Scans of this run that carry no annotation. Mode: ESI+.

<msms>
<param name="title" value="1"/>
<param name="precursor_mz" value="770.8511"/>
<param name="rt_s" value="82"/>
<mz>498.901 430.914 362.926 294.939 226.952 158.964 90.977</mz>
<intensity>5 29 38 7 100 47 38</intensity>
</msms>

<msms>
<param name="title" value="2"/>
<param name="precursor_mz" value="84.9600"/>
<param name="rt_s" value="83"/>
<mz>84.960 56.965</mz>
<intensity>27 100</intensity>
</msms>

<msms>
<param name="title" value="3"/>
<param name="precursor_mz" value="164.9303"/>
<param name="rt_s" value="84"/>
<mz>164.930 62.982</mz>
<intensity>79 100</intensity>
</msms>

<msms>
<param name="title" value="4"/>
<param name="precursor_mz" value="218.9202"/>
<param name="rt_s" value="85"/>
<mz>177.061 159.051 90.977 82.945</mz>
<intensity>8 12 22 100</intensity>
</msms>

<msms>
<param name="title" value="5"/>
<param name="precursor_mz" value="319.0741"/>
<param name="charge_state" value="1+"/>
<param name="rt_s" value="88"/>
<mz>251.086 203.053 191.041 138.907 137.038 80.948</mz>
<intensity>4 59 4 15 94 100</intensity>
</msms>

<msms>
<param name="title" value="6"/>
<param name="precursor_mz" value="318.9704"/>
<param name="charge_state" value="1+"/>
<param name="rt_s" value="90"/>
<mz>203.053 138.907 80.948</mz>
<intensity>65 15 100</intensity>
</msms>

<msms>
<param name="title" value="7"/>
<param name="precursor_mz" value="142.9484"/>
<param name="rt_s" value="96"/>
<mz>142.948 140.021 126.135 125.023 124.938 118.857 115.087 97.084 97.029 72.081 69.034 62.939 55.018 50.077</mz>
<intensity>63 36 35 90 100 34 36 55 77 40 81 39 42 50</intensity>
</msms>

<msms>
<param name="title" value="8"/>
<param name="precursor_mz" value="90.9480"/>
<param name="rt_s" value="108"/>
<mz>90.948 72.937 64.011 55.935</mz>
<intensity>75 100 5 13</intensity>
</msms>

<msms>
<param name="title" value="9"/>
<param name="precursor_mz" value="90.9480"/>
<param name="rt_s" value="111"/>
<mz>90.948 72.937 55.935</mz>
<intensity>68 100 19</intensity>
</msms>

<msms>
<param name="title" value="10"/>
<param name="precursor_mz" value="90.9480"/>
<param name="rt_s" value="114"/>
<mz>90.948 72.937 59.995 55.935</mz>
<intensity>76 100 5 21</intensity>
</msms>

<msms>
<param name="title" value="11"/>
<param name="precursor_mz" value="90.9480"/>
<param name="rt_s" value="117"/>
<mz>90.948 72.937 62.978 55.935</mz>
<intensity>78 100 4 10</intensity>
</msms>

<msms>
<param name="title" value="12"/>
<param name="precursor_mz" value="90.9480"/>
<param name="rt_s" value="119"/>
<mz>90.948 72.937 65.039 55.935 54.954</mz>
<intensity>85 100 6 20 4</intensity>
</msms>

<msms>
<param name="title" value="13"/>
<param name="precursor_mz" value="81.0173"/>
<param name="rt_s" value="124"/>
<mz>81.017 65.994 64.986 64.015 63.007</mz>
<intensity>51 100 4 6 16</intensity>
</msms>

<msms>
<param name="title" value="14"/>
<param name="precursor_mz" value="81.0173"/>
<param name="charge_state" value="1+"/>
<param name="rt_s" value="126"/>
<mz>81.017 65.994 64.015 63.007</mz>
<intensity>47 100 6 14</intensity>
</msms>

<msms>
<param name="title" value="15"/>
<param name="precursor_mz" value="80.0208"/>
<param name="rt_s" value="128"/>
<mz>80.021 65.001 64.997 63.998 63.022 62.990 62.014 62.010</mz>
<intensity>31 90 71 100 12 4 31 11</intensity>
</msms>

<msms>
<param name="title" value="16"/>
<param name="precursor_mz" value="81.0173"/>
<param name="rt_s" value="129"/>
<mz>81.017 65.994 64.986 64.014 63.007</mz>
<intensity>52 100 5 6 15</intensity>
</msms>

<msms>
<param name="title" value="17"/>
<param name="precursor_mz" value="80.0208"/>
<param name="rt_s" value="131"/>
<mz>80.025 80.021 65.001 64.997 63.998 63.022 63.018 62.990 62.014 62.010</mz>
<intensity>100 33 92 74 99 10 5 4 30 10</intensity>
</msms>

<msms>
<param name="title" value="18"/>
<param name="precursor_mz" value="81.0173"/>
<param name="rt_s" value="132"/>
<mz>81.017 65.994 64.986 64.015 63.007</mz>
<intensity>50 100 5 7 16</intensity>
</msms>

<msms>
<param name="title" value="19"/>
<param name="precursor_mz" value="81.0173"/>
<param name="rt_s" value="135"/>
<mz>81.017 65.994 64.986 64.014 63.007</mz>
<intensity>50 100 5 6 16</intensity>
</msms>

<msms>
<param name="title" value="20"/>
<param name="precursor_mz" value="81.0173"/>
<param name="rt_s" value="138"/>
<mz>81.017 65.994 64.986 64.015 63.007</mz>
<intensity>52 100 5 7 14</intensity>
</msms>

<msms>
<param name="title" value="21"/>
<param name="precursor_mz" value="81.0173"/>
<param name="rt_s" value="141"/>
<mz>81.017 65.994 64.986 64.014 63.007</mz>
<intensity>55 100 5 7 18</intensity>
</msms>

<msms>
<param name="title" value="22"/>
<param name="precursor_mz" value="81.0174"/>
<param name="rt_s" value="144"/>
<mz>81.017 65.994 64.986 64.015 63.007</mz>
<intensity>55 100 5 6 17</intensity>
</msms>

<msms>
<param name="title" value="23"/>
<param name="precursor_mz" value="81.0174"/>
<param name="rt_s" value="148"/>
<mz>81.017 65.994 64.986 64.014 63.007</mz>
<intensity>50 100 6 7 17</intensity>
</msms>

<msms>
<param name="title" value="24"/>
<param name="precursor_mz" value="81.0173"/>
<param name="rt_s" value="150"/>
<mz>81.017 65.994 64.986 64.015 63.007</mz>
<intensity>52 100 5 7 16</intensity>
</msms>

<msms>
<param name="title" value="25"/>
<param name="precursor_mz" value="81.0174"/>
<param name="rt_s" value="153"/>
<mz>81.017 65.994 64.986 64.014 63.007</mz>
<intensity>54 100 5 5 16</intensity>
</msms>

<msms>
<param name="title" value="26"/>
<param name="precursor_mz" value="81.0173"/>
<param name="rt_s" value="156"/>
<mz>81.017 65.994 64.986 64.015 63.007</mz>
<intensity>51 100 5 6 18</intensity>
</msms>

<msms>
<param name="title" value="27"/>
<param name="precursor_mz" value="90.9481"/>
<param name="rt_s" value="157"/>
<mz>90.948 72.937 64.960 55.935</mz>
<intensity>86 100 5 14</intensity>
</msms>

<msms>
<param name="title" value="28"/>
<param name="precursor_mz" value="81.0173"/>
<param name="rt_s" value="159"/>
<mz>81.017 65.994 64.014 63.007</mz>
<intensity>50 100 7 17</intensity>
</msms>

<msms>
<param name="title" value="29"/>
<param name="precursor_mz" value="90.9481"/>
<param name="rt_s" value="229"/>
<mz>90.948 72.937 57.935 55.935</mz>
<intensity>70 100 6 16</intensity>
</msms>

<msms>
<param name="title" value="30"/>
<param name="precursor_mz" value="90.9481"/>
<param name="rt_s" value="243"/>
<mz>90.948 72.937 63.259 61.480 55.935 55.382 54.847</mz>
<intensity>79 100 5 6 18 5 6</intensity>
</msms>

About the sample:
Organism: Mus musculus
Acquired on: Orbitrap ID-X
Preparation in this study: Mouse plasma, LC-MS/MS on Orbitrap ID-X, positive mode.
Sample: method: positive mode, Orbitrap ID-X; material: plasma; treatment: untreated control
Dataset: Snake Metabolomics bothrops Daboia
Keywords: Snake Metabolomics
